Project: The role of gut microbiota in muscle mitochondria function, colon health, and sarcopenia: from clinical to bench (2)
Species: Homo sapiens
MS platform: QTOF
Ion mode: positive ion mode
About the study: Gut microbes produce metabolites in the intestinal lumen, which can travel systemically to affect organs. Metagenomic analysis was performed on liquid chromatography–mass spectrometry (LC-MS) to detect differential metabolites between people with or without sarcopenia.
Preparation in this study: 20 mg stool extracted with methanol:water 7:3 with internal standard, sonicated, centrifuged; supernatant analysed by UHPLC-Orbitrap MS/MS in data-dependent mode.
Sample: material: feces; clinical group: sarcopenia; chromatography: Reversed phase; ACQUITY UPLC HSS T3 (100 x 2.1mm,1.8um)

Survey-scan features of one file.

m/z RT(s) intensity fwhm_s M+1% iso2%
159.1 67 2.8e3 2 - -
136.1 67 2.5e3 3 - -
145.1 68 4.5e4 2 6 -
136.1 68 5.0e3 3 - -
165.1 68 4.6e3 3 9 -
258.2 68 6.1e3 3 - -
69.1 68 5.3e3 3 - -
220.1 68 2.4e3 3 - -
159.1 69 1.8e4 1 - -
215.1 69 8.9e3 2 8 9
186.1 69 2.7e3 3 - -
354.0 69 3.9e3 4 13 11
153.0 70 1.4e4 3 - -
142.1 70 2.0e4 2 8 3
125.0 70 4.9e3 3 9 -
97.0 70 2.7e3 3 - -
159.2 71 3.3e5 5 6 -
99.0 71 2.2e4 4 - -
86.1 72 3.2e5 4 3 -
132.1 72 2.3e5 4 4 -
230.1 72 7.9e3 4 - -
301.1 72 3.4e3 3 13 -
226.2 73 2.1e4 4 9 1
229.2 74 2.5e4 3 7 -
142.1 74 8.7e3 2 6 -
122.1 74 5.2e3 7 - -
209.1 74 3.5e3 5 13 -
99.0 75 3.0e4 3 - -
166.1 75 2.0e4 3 5 -
217.1 76 4.4e3 2 13 -
189.0 77 5.9e3 3 - -
427.2 77 4.6e3 3 24 -
307.0 77 2.6e3 4 - -
137.0 77 4.7e4 3 17 -
99.0 77 3.7e4 2 - -
291.1 77 4.9e3 4 - -
159.0 77 2.7e3 2 - -
121.1 78 7.1e4 5 6 -
406.2 78 7.6e3 3 17 -
269.1 78 6.4e3 3 10 -
103.1 78 2.7e3 6 - -
137.0 79 2.7e4 2 - -
284.1 79 2.7e3 3 12 -
152.1 79 4.5e3 3 - -
203.1 79 2.8e3 5 14 -
244.2 80 5.8e3 5 - -
99.0 80 4.4e4 7 2 2
160.1 82 5.5e3 3 - -
165.1 82 3.3e3 7 9 -
121.1 83 1.1e4 70 - -
72.1 84 3.6e3 10 - -
296.0 84 3.1e3 5 11 14
217.2 85 1.0e4 6 10 -
124.0 85 3.9e3 76 - -
86.1 85 3.5e3 4 - -
137.0 86 4.1e4 4 4 1
275.1 86 2.7e3 5 14 -
160.1 87 4.4e3 6 - -
146.1 87 2.8e3 9 - -
259.2 87 2.6e3 3 17 -
79.0 89 5.1e4 12 - -
434.2 89 9.0e4 5 14 5
182.1 90 2.5e4 4 8 -
152.1 90 1.8e4 5 - -
95.1 90 3.4e3 6 - -
204.1 92 4.4e3 6 16 14
160.1 94 3.2e3 9 - -
219.1 94 2.6e3 3 13 -
245.2 94 6.4e3 5 - -
99.0 95 5.5e4 12 1 -
99.0 98 5.5e4 3 - -
114.9 99 9.1e3 64 8 -
922.0 99 1.8e5 2 - -
99.0 100 5.6e4 2 - -
174.0 100 1.2e4 62 - -
156.0 100 5.8e3 77 - -
159.0 100 4.0e3 74 - -
72.9 100 3.8e3 65 - -
260.2 100 2.8e3 6 15 -
140.0 100 6.3e3 137 - -
160.1 100 2.5e3 3 - -
203.1 101 6.2e3 3 12 -
150.1 102 3.2e3 3 - -
268.1 102 6.0e4 3 7 -
136.1 102 1.0e4 3 - -
233.1 102 3.8e3 2 - -
99.0 103 5.3e4 4 - -
215.0 103 2.8e3 63 - -
189.1 103 4.2e3 6 10 -
233.1 104 5.5e3 5 11 -
99.0 106 5.4e4 2 2 -
209.1 106 5.4e3 3 10 -
195.1 106 2.7e3 3 - -
173.2 107 2.0e4 2 8 -
173.1 107 6.5e3 3 9 -
166.1 107 2.1e5 2 6 -
252.1 107 3.2e4 3 8 -
136.1 107 1.7e4 3 5 -
264.1 108 6.0e3 4 13 -
120.1 108 3.0e5 3 5 -
